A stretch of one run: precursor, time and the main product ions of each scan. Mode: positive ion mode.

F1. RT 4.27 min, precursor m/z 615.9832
INTENSE:
417.9989 / 477.9946 / 540.0101 / 598.3040
MODERATE:
180.1019 / 183.0638 / 197.0785 / 209.0807 / 255.1169 / 281.1360 / 283.1086 / 295.1542 / 311.1481 / 341.1598 / 343.1665 / 369.1573 / 401.9726 / 455.9802 / 528.8816 / 543.9126 / 544.9084 / 558.0155

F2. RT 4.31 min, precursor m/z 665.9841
INTENSE:
665.9830
MODERATE:
72.0798 / 203.0694 / 576.8997
FAINT:
164.1055 / 175.0741 / 180.1016 / 181.1046 / 204.0724 / 303.1686 / 304.1713 / 358.8391 / 372.8219 / 394.1659 / 395.1673 / 400.8511 / 417.9161 / 423.0072 / 445.9082 / 449.9910 / 480.0660 / 577.8995

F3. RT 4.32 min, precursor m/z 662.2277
INTENSE:
180.1010 / 303.1696
MODERATE:
195.0325 / 250.0889 / 280.0857 / 358.0631
FAINT:
124.0749 / 181.1042 / 196.0357 / 216.1010 / 224.0589 / 233.1275 / 242.0702 / 259.0317 / 294.0787 / 304.1731 / 314.0732 / 326.0732 / 359.0644 / 491.1534

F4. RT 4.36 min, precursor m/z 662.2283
INTENSE:
180.1010 / 303.1692
MODERATE:
195.0322 / 250.0900 / 280.0858 / 314.0729 / 358.0631
FAINT:
123.0543 / 124.0758 / 126.0114 / 181.1049 / 196.0358 / 224.0603 / 242.0708 / 251.0923 / 259.0307 / 294.0806 / 302.1593 / 304.1730 / 333.0628 / 359.0645 / 491.1538

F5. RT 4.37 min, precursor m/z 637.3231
INTENSE:
344.1722
MODERATE:
343.1656 / 345.1768 / 469.2568 / 637.3215
FAINT:
470.2606 / 512.2394 / 513.2407

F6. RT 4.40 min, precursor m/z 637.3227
INTENSE:
344.1717
MODERATE:
343.1653 / 345.1773 / 469.2532 / 512.2359 / 637.3248
FAINT:
166.0841 / 180.1000 / 197.0769 / 209.0785 / 301.1548 / 303.1669 / 319.1633 / 323.1450 / 325.1220 / 329.1543 / 333.0628 / 341.1495 / 346.1765 / 381.1931 / 470.2595 / 513.2380

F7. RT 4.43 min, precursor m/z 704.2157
INTENSE:
180.1014
MODERATE:
195.0322 / 216.1006 / 233.1270 / 259.0319 / 280.0864 / 301.1545 / 303.0786 / 303.1707
FAINT:
126.0108 / 181.1039 / 201.0429 / 242.0695 / 250.0864 / 314.0730 / 324.0607 / 326.0700 / 341.1837 / 358.0644 / 358.2117 / 402.0547 / 517.1330

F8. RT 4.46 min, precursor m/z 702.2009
INTENSE:
180.1008
MODERATE:
195.0320 / 280.0862 / 301.1531 / 303.1689
FAINT:
126.0115 / 181.1028 / 216.1020 / 232.1187 / 233.1286 / 242.0680 / 250.0883 / 259.0315 / 277.0994 / 303.0779 / 314.0725 / 324.0610 / 339.1725 / 358.0651 / 402.0551 / 517.1316 / 699.3734

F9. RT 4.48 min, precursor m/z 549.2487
INTENSE:
180.1010 / 257.0698
MODERATE:
138.0114 / 170.0377
FAINT:
126.0112 / 139.0170 / 166.0066 / 168.1018 / 181.1033 / 182.0364 / 184.0159 / 225.0424 / 226.0502 / 227.0549 / 245.0697 / 258.0707 / 259.0687 / 303.0927 / 305.1076 / 335.1179 / 375.1133 / 413.1667

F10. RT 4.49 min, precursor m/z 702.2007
INTENSE:
180.1013
MODERATE:
280.0842 / 301.1537 / 303.1696
FAINT:
123.0534 / 126.0097 / 157.0425 / 169.0433 / 181.1054 / 195.0336 / 201.0423 / 216.1018 / 250.0901 / 259.0313 / 302.1565 / 314.0719 / 326.0716 / 358.0633 / 402.0526 / 517.1341 / 699.3804 / 699.8812

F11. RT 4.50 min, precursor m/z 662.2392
INTENSE:
180.1011 / 195.0327
MODERATE:
280.0858 / 303.1695 / 358.0634
FAINT:
126.0109 / 169.0420 / 181.1040 / 196.0353 / 216.1015 / 218.1172 / 224.0594 / 242.0697 / 250.0888 / 252.1042 / 259.0313 / 267.0361 / 304.1736 / 314.0732 / 326.0738 / 343.1998 / 359.0651

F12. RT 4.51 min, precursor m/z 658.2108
INTENSE:
180.1011 / 195.0326
MODERATE:
250.0888 / 280.0858 / 303.1697 / 314.0730 / 358.0635
FAINT:
181.1052 / 201.0427 / 216.1011 / 224.0593 / 231.1121 / 232.1199 / 233.1268 / 242.0707 / 259.0313 / 301.1536 / 317.0961 / 326.0728 / 343.2016 / 517.1311 / 614.2203

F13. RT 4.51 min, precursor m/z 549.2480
INTENSE:
180.1008 / 257.0687
MODERATE:
138.0107 / 170.0365 / 255.1186
FAINT:
123.0408 / 126.0119 / 137.0574 / 168.1018 / 179.0674 / 181.0811 / 197.0785 / 209.0756 / 225.0450 / 226.0498 / 245.0719 / 258.0739 / 267.1212 / 269.1375 / 274.0638 / 335.1172 / 375.1117

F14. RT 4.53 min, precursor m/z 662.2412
INTENSE:
180.1010
MODERATE:
195.0325 / 280.0852 / 314.0731 / 358.0630
FAINT:
157.0424 / 169.0421 / 181.1043 / 196.0351 / 218.1163 / 224.0592 / 242.0697 / 250.0890 / 252.1036 / 259.0311 / 267.0363 / 303.1702 / 305.1843 / 326.0736 / 343.2001 / 359.0656 / 377.1885

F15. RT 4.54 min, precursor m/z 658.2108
INTENSE:
180.1007 / 195.0325
MODERATE:
259.0310 / 280.0848 / 314.0729 / 358.0629
FAINT:
169.0429 / 181.1040 / 201.0436 / 216.1004 / 218.1169 / 224.0586 / 242.0694 / 250.0881 / 252.1044 / 267.0367 / 301.1531 / 303.1697 / 305.1841 / 326.0736 / 343.2011 / 517.1315

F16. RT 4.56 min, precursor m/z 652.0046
INTENSE:
652.0049
MODERATE:
72.0797 / 180.1030 / 358.8390 / 589.9679
FAINT:
131.0471 / 138.0616 / 173.0580 / 195.0322 / 197.0795 / 209.0761 / 217.0824 / 223.0922 / 248.0804 / 325.1588 / 353.1483 / 367.1730 / 377.9817 / 417.9128 / 500.8792 / 544.8992 / 590.9698

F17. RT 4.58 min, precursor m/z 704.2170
INTENSE:
180.1011
MODERATE:
303.1690 / 402.0518
FAINT:
126.0103 / 169.0428 / 181.1024 / 195.0338 / 201.0433 / 216.1012 / 233.1255 / 242.0719 / 250.0871 / 259.0320 / 280.0850 / 303.0775 / 304.1712 / 314.0735 / 324.0597 / 326.0725 / 358.0617 / 370.0631 / 517.1318

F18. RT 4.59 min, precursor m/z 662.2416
INTENSE:
180.1010
MODERATE:
195.0326 / 259.0312 / 280.0853 / 314.0732 / 358.0630
FAINT:
126.0110 / 157.0418 / 169.0419 / 181.1043 / 196.0344 / 218.1168 / 224.0590 / 242.0701 / 252.1047 / 267.0361 / 303.1695 / 305.1852 / 326.0730 / 343.2008 / 359.0644 / 377.1886

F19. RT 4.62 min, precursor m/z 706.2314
INTENSE:
180.1007
MODERATE:
259.0319 / 280.0857 / 358.0632 / 402.0520
FAINT:
123.0543 / 126.0102 / 157.0429 / 181.1041 / 195.0331 / 201.0435 / 281.0885 / 303.1691 / 305.1860 / 314.0740 / 326.0726 / 403.0561

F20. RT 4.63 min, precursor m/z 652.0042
INTENSE:
652.0042
MODERATE:
72.0798 / 180.1004 / 195.0322 / 358.8391 / 412.3221 / 510.2894 / 570.3067
FAINT:
131.0473 / 271.1073 / 329.1553 / 353.1784 / 413.3216 / 430.3321 / 463.2467 / 492.2767 / 511.2861 / 512.2850 / 562.9150 / 571.3130 / 590.2494 / 649.9866

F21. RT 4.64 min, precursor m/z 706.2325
INTENSE:
180.1011
MODERATE:
259.0313 / 280.0852 / 402.0530
FAINT:
123.0536 / 126.0109 / 126.0364 / 157.0423 / 169.0422 / 181.1051 / 195.0328 / 201.0431 / 267.0357 / 281.0891 / 292.0863 / 303.1712 / 305.1851 / 314.0732 / 326.0739 / 358.0638 / 370.0643 / 403.0561

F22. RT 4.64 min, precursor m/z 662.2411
INTENSE:
180.1010
MODERATE:
195.0326 / 259.0320 / 280.0858 / 303.1696 / 314.0735 / 358.0634
FAINT:
126.0112 / 126.0366 / 169.0426 / 181.1044 / 201.0438 / 242.0694 / 250.0888 / 267.0371 / 281.0873 / 304.1726 / 305.1846 / 326.0735 / 343.2006 / 359.0653 / 517.1306

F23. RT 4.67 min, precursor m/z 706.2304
INTENSE:
180.1016
MODERATE:
167.0269 / 195.0323 / 201.0431 / 216.1005 / 233.1274 / 242.0697 / 250.0894 / 259.0316 / 280.0844 / 303.0793 / 317.0954 / 324.0574 / 341.1838 / 402.0509 / 517.1310
FAINT:
126.0113 / 181.1055 / 314.0732 / 358.0634 / 518.1341 / 660.2272

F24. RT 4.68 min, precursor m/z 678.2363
INTENSE:
206.1167
MODERATE:
195.0329 / 331.2004
FAINT:
126.0107 / 180.1008 / 207.1208 / 224.0587 / 238.0883 / 239.0041 / 242.0691 / 270.0650 / 312.0871 / 314.0706 / 329.1851 / 332.2030 / 358.0613 / 514.2332 / 552.1063 / 639.3064

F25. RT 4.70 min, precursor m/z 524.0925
INTENSE:
246.9232 / 264.0770 / 390.9808
MODERATE:
249.0539 / 265.0806 / 391.9821 / 462.0585
FAINT:
72.0796 / 180.1037 / 209.0772 / 247.9299 / 250.0604 / 266.0567 / 267.1202 / 272.1535 / 273.1559 / 295.1533 / 353.1791 / 435.0076 / 463.0582 / 521.3127 / 524.0882

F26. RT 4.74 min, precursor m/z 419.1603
INTENSE:
148.0720 / 202.0825 / 295.1415
MODERATE:
180.1018 / 327.1669
FAINT:
83.0843 / 123.0421 / 123.0784 / 126.0139 / 126.0893 / 137.0566 / 153.0249 / 166.0850 / 203.0839 / 204.0938 / 232.0946 / 235.1238 / 292.0628 / 293.0682 / 294.0764 / 295.0815 / 296.1437

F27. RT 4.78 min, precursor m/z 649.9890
INTENSE:
372.8213 / 391.9548 / 560.9044 / 649.9889
MODERATE:
147.0440 / 148.0037 / 265.0495 / 392.9570 / 561.9069
FAINT:
72.0796 / 180.1002 / 181.0844 / 189.0911 / 197.0777 / 209.0772 / 266.0516 / 267.0583 / 390.9433 / 518.8548 / 526.0372 / 578.9152 / 579.9916

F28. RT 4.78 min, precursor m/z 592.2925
INTENSE:
470.2641 / 532.2716 / 592.2947
MODERATE:
123.0409 / 181.0824 / 255.2121 / 329.1547 / 344.1745 / 345.1809 / 375.1599 / 434.3044 / 485.2330 / 514.2578 / 515.2644 / 533.2743 / 574.2853
FAINT:
197.0779 / 209.0786 / 255.1176 / 471.2623 / 575.2837 / 589.3196

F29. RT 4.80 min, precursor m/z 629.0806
INTENSE:
246.9242
MODERATE:
72.0797 / 317.9972 / 503.0823 / 504.0664 / 629.0808
FAINT:
180.1020 / 195.0340 / 247.9274 / 329.1553 / 505.0681 / 506.0722

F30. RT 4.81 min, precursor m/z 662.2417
INTENSE:
180.1007 / 326.0728
MODERATE:
126.0355 / 169.0419 / 259.0304 / 280.0864 / 314.0746 / 358.0626
FAINT:
126.0117 / 152.0156 / 157.0403 / 170.0437 / 181.1053 / 195.0329 / 201.0432 / 267.0374 / 281.0880 / 315.0749 / 327.0750 / 328.0726 / 359.0662 / 370.0621

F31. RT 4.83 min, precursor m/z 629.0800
INTENSE:
246.9239 / 504.0648
MODERATE:
72.0795 / 180.1025 / 195.0332 / 503.0822 / 629.0803
FAINT:
123.0419 / 181.0831 / 183.0600 / 197.0768 / 209.0772 / 232.0967 / 264.0670 / 281.1350 / 303.1645 / 318.0003 / 325.1602 / 327.1302 / 329.1555 / 505.0751 / 505.1284

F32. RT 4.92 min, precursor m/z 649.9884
INTENSE:
263.0705 / 372.8207
MODERATE:
389.9715 / 516.8792 / 587.9525 / 649.9883
FAINT:
72.0797 / 123.0421 / 180.1025 / 197.0739 / 237.1069 / 255.1179 / 264.0741 / 265.0493 / 329.1461 / 345.1455 / 373.8274 / 375.9578 / 391.9524 / 560.9000 / 571.3193 / 578.9208

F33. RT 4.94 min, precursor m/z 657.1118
INTENSE:
100.1110 / 532.0982 / 657.1118
MODERATE:
531.1125 / 533.1011
FAINT:
101.1145 / 364.0381 / 534.1036

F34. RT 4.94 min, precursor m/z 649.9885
INTENSE:
649.9874
MODERATE:
187.0748 / 372.8208 / 516.8770 / 560.9037
FAINT:
72.0796 / 123.0406 / 164.1045 / 180.1041 / 181.0866 / 263.0702 / 264.0738 / 265.0479 / 373.8241 / 378.1653 / 389.9767 / 417.9132 / 464.0696 / 561.9088 / 587.9528 / 588.9593 / 647.3162

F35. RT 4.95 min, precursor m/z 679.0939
INTENSE:
100.1106 / 679.0937
FAINT:
101.1124 / 123.0423 / 137.0585 / 148.0022 / 179.0676 / 181.0840 / 197.0765 / 209.0759 / 223.0958 / 243.0538 / 251.1236 / 255.1180 / 313.1615 / 341.1539 / 343.1635 / 397.1810 / 419.2253 / 420.2291 / 532.0956 / 587.2870

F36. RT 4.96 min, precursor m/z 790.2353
INTENSE:
790.2347
MODERATE:
180.1008 / 201.0424 / 448.0984
FAINT:
123.0419 / 181.0845 / 197.0772 / 202.0478 / 209.0762 / 255.1201 / 267.1184 / 283.1182 / 401.1823 / 403.1949 / 413.1785 / 415.1911 / 449.1028 / 450.1033 / 508.1219 / 573.1843 / 633.2007 / 665.1428

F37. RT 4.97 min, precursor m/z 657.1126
INTENSE:
100.1113 / 532.0970 / 657.1121
MODERATE:
531.1111 / 533.1016
FAINT:
101.1136 / 109.0635 / 169.0872 / 180.1018 / 181.0829 / 183.0626 / 209.0794 / 223.0929 / 271.1128 / 280.0857 / 341.1616 / 345.1460 / 364.0402 / 534.1006

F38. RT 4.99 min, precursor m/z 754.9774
INTENSE:
372.8211
MODERATE:
629.9628 / 754.9768
FAINT:
72.0797 / 373.8239 / 628.9786 / 630.9675

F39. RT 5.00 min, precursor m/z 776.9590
INTENSE:
148.0029 / 705.8870 / 776.9592
MODERATE:
706.8927
FAINT:
149.0066 / 150.0009 / 197.0797 / 209.0786 / 334.0702 / 372.8204 / 394.8040 / 579.8861 / 580.8713 / 707.8858

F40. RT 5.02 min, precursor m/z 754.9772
INTENSE:
372.8209
MODERATE:
629.9635 / 754.9763
FAINT:
72.0800 / 187.0741 / 373.8243 / 628.9776 / 630.9652

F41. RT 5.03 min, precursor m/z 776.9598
INTENSE:
148.0029 / 705.8842 / 776.9568
MODERATE:
706.8937
FAINT:
123.0395 / 137.0566 / 179.0683 / 180.1029 / 195.1027 / 197.0753 / 209.0804 / 223.0916 / 283.1192 / 329.1561 / 372.8255 / 385.1834 / 397.1799 / 401.1807 / 403.1889 / 439.1888 / 580.8790 / 707.8789

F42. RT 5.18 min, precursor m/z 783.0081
INTENSE:
100.1109 / 657.9944 / 783.0086
MODERATE:
657.0092 / 658.9971
FAINT:
101.1147 / 489.9360 / 659.9991

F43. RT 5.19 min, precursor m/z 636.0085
INTENSE:
372.8200 / 636.0074
MODERATE:
180.1011 / 331.1608 / 347.1603 / 633.9587
FAINT:
72.0792 / 175.0349 / 181.0821 / 197.0748 / 201.0903 / 209.0788 / 237.1084 / 255.1198 / 324.1562 / 327.1739 / 358.8392 / 373.8246 / 398.8360 / 488.8830 / 544.8712 / 562.8821

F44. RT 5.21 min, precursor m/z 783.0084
INTENSE:
100.1110 / 657.9946 / 783.0082
MODERATE:
657.0100 / 658.9966
FAINT:
101.1143 / 660.0004

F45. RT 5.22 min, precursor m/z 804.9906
INTENSE:
100.1111 / 804.9888
FAINT:
101.1138

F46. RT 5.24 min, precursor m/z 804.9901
INTENSE:
100.1108 / 804.9880
FAINT:
97.0640 / 101.1140 / 113.0594 / 123.0407 / 123.0793 / 180.0988 / 197.0795 / 209.0763 / 223.0909 / 237.1077 / 251.0937 / 251.1302 / 311.1437 / 357.1549 / 369.1844 / 397.1806 / 411.1907 / 413.1826 / 459.2115 / 681.1467

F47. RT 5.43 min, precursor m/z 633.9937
INTENSE:
372.8210 / 375.9591 / 544.9091
MODERATE:
72.0797 / 249.0551 / 545.9088 / 633.9929
FAINT:
123.0408 / 131.0486 / 171.0788 / 175.0374 / 197.0757 / 237.1144 / 250.0582 / 283.1141 / 291.0993 / 329.1528 / 373.8242 / 374.9499 / 376.9631 / 502.8603 / 562.9175

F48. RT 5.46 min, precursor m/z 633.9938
INTENSE:
249.0544 / 372.8204 / 375.9582 / 544.9087
MODERATE:
175.0369 / 545.9135 / 633.9954
FAINT:
72.0803 / 123.0403 / 131.0484 / 181.0829 / 195.0999 / 197.0782 / 247.0744 / 250.0563 / 255.1203 / 345.1495 / 373.8253 / 374.9514 / 376.9598 / 398.8355 / 562.9214

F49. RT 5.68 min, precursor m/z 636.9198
INTENSE:
372.8204 / 430.8271
MODERATE:
123.0408 / 197.0767 / 209.0762 / 247.0744 / 321.0738 / 373.9770 / 375.9579 / 388.9662 / 402.9806 / 432.9531 / 544.9169 / 574.8789
FAINT:
123.0804 / 171.0437 / 249.0528 / 360.9693 / 374.9515 / 403.9888 / 431.8267 / 447.9785

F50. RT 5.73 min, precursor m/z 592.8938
INTENSE:
180.1012 / 372.8206
MODERATE:
301.1526
FAINT:
111.0781 / 123.0406 / 137.0567 / 181.0863 / 181.1006 / 195.1012 / 197.0785 / 203.0695 / 209.0763 / 217.9171 / 255.1183 / 302.1521 / 373.8249 / 470.2642 / 591.3043

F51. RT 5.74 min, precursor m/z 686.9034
INTENSE:
372.8203
MODERATE:
247.0732 / 373.9788 / 375.9590 / 496.8036 / 588.9374 / 668.8900
FAINT:
123.0393 / 131.0475 / 249.0530 / 250.0582 / 275.0677 / 293.0797 / 372.9706 / 373.0359 / 373.8238 / 374.9532 / 401.9705 / 419.9860 / 499.9424 / 544.9092 / 669.8970

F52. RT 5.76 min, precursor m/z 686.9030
INTENSE:
372.8210
MODERATE:
247.0759 / 373.9779 / 375.9579 / 496.8048 / 668.8935
FAINT:
123.0402 / 131.0481 / 209.0761 / 248.0784 / 249.0529 / 255.1192 / 275.0697 / 293.0812 / 373.0359 / 373.8259 / 374.9517 / 384.9731 / 401.9745 / 419.9803 / 544.9102 / 588.9349

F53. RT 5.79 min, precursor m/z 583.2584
INTENSE:
297.1247 / 583.2540
MODERATE:
209.0759 / 558.0159
FAINT:
123.0407 / 123.0788 / 139.0762 / 177.0884 / 179.0693 / 181.0813 / 197.0777 / 223.0956 / 253.1029 / 253.1373 / 267.1205 / 281.1379 / 298.1276 / 299.1375 / 329.1559 / 339.1429 / 381.1923 / 393.9704

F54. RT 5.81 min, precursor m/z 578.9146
INTENSE:
265.0484 / 372.8204
MODERATE:
391.9525
FAINT:
147.0434 / 237.0535 / 266.0515 / 373.8238 / 390.9440 / 392.9560 / 560.9037

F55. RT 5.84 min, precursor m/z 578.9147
INTENSE:
265.0486 / 372.8204 / 391.9522
MODERATE:
266.0519
FAINT:
147.0426 / 237.0537 / 373.8238 / 390.9468 / 392.9571 / 560.9031

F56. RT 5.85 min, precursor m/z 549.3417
INTENSE:
180.1015
MODERATE:
134.0969 / 257.1632
FAINT:
97.0609 / 99.0422 / 120.0788 / 123.0404 / 123.0783 / 137.0574 / 137.0949 / 139.0731 / 169.0869 / 181.0838 / 181.1050 / 197.0780 / 211.0955 / 251.1228 / 255.1180 / 255.1481 / 258.1667 / 267.1189 / 277.1815

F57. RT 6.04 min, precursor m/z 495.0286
INTENSE:
304.9292
MODERATE:
234.0662 / 246.9233 / 249.0538 / 262.0618 / 308.0670 / 477.0186
FAINT:
171.0782 / 221.0587 / 235.0740 / 247.9289 / 250.0583 / 263.0674 / 305.9343 / 307.0595 / 309.0706 / 321.0755 / 388.9651 / 478.0212

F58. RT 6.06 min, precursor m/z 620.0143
INTENSE:
540.0050
MODERATE:
393.9698 / 455.9864 / 475.9924 / 477.9884 / 558.0148
FAINT:
125.9906 / 269.9340 / 289.9426 / 290.9269 / 291.9382 / 331.9533 / 351.9609 / 353.9527 / 373.9632 / 395.9654 / 413.9769 / 415.9714 / 457.9810 / 478.9825 / 541.0064 / 559.0143

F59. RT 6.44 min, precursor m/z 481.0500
INTENSE:
246.9242
MODERATE:
290.9498
FAINT:
175.0383 / 217.0844 / 247.9295 / 291.9554 / 437.0212 / 481.0492

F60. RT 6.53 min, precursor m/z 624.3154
INTENSE:
622.0280
FAINT:
312.1582 / 477.9888 / 540.0051 / 558.0157

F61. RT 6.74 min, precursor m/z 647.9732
INTENSE:
372.8203 / 562.9217
FAINT:
86.0591 / 97.0639 / 123.0410 / 137.0549 / 181.0827 / 195.0971 / 197.0785 / 209.0768 / 217.0847 / 255.1199 / 313.1603 / 329.1578 / 373.8244 / 563.9226

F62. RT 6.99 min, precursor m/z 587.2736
INTENSE:
201.0535 / 284.1273
MODERATE:
241.0502 / 286.1403
FAINT:
112.0747 / 123.0400 / 123.0806 / 137.0566 / 181.0829 / 183.0634 / 197.0765 / 209.0775 / 239.0892 / 251.1243 / 255.1187 / 285.1295 / 302.1383 / 325.1243 / 326.1372 / 327.1384 / 329.1576 / 558.0190

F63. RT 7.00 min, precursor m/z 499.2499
INTENSE:
184.0716
MODERATE:
255.1192
FAINT:
99.0429 / 104.1077 / 113.0605 / 123.0401 / 123.0783 / 123.1166 / 124.9972 / 135.0773 / 137.0566 / 137.0981 / 181.0833 / 185.0747 / 209.0782 / 237.1075 / 267.1185 / 295.1171 / 295.1495 / 313.2744 / 497.2777 / 499.2508

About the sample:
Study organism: Homo sapiens
MS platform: maXis
Study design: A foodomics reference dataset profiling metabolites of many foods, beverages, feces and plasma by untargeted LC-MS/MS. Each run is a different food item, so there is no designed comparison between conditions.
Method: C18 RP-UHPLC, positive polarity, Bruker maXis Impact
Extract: ethanol
Data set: CIAO C18-LC-MS/MS Positive Polarity
MassIVE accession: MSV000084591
